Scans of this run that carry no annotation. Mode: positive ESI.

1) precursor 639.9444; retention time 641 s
"M/Z","I"
"133.0871","999"
"177.1114","768"
"144.0754","481"
"166.0933","479"
"221.1381","380"
"377.2122","319"
"188.1055","256"
"333.1879","256"
"179.1270","254"
"254.1414","254"
"124.0839","243"
"421.2484","241"

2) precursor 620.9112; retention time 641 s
"M/Z","I"
"620.9103","999"
"144.0749","82"
"177.1129","57"
"133.0862","40"
"421.2424","36"
"166.0886","35"
"188.1042","34"
"614.3427","32"
"333.1923","30"
"377.2173","30"
"254.1437","25"

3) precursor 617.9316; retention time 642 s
"M/Z","I"
"144.0771","999"
"615.4378","707"
"166.0890","512"
"177.1118","512"
"133.0877","472"
"333.1926","356"
"377.2107","341"
"102.0694","294"
"188.1012","280"
"613.3339","224"
"289.1658","223"
"221.1371","209"
"515.3593","191"

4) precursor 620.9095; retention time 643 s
"M/Z","I"
"620.9088","999"
"177.1150","160"
"377.2140","49"

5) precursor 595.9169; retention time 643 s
"M/Z","I"
"133.0868","999"
"177.1129","672"
"144.0782","491"
"166.0899","489"
"377.2170","342"
"333.1872","340"
"178.1165","334"
"265.1651","323"
"419.2274","262"
"513.3761","262"
"221.1353","254"
"210.1095","248"
"463.2530","229"
"97.1052","225"
"134.0882","225"
"456.3340","216"
"421.2427","206"

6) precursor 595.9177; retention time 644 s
"M/Z","I"
"133.0865","999"
"177.1124","731"
"144.0780","717"
"421.2420","401"
"333.1870","390"
"166.0899","321"
"375.1948","297"
"221.1389","254"
"377.2166","238"
"199.1325","214"
"485.3438","204"
"188.1030","178"
"265.1657","167"
"175.0986","164"
"155.0978","161"
"199.0979","156"
"289.1665","154"

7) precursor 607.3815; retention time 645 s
"M/Z","I"
"487.3595","999"
"607.3804","410"
"488.3636","322"
"489.3620","45"

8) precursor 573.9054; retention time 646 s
"M/Z","I"
"133.0874","999"
"177.1133","989"
"144.0762","944"
"571.4145","742"
"166.0901","714"
"221.1377","562"
"377.2150","528"
"569.3096","356"
"421.2286","315"
"570.3134","287"
"333.1924","265"
"265.1691","233"

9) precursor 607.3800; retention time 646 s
"M/Z","I"
"487.3577","999"
"488.3622","191"
"607.3804","181"
"166.0612","25"
"489.3530","24"

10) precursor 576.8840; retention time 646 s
"M/Z","I"
"576.8846","999"
"166.0924","125"
"144.0775","85"
"177.1131","62"
"377.2184","57"
"333.1830","53"
"525.2831","53"
"133.0878","50"

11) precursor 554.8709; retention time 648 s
"M/Z","I"
"554.8698","999"
"165.0544","357"
"177.1110","127"
"133.0865","103"
"166.0921","88"

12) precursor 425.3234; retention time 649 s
"M/Z","I"
"425.3222","999"
"380.3896","194"
"135.1149","50"
"381.3908","40"

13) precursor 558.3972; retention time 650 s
"M/Z","I"
"165.0556","999"
"121.0294","292"
"166.0570","118"
"443.3304","90"
"239.1495","52"
"271.2624","49"
"555.3657","44"
"122.0316","38"

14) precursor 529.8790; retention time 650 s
"M/Z","I"
"177.1132","999"
"221.1408","717"
"133.0868","639"
"525.2836","547"
"377.2132","544"
"333.1875","535"
"144.0762","460"
"421.2363","372"
"188.1079","360"
"166.0903","315"
"528.3779","277"
"481.2562","272"
"527.3870","262"

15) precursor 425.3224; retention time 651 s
"M/Z","I"
"425.3212","999"
"380.3895","210"
"381.3912","80"

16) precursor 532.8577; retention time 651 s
"M/Z","I"
"532.8575","999"
"177.1125","330"
"525.2822","184"
"144.0762","150"
"133.0904","127"
"421.2356","107"
"134.0882","106"
"377.2111","106"

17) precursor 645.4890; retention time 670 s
"M/Z","I"
"645.4890","999"
"643.4728","35"

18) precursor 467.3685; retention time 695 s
"M/Z","I"
"467.3672","999"
"465.2323","39"

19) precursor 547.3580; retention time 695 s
"M/Z","I"
"427.3373","999"
"428.3407","324"
"547.3558","118"
"429.3404","36"
"545.3829","34"

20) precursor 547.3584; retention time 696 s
"M/Z","I"
"427.3376","999"
"428.3428","225"
"547.3566","107"
"429.3438","54"

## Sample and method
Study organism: Homo sapiens
Instrument: maXis
This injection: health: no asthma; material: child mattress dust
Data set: Mattress Dust
Tags: asthma
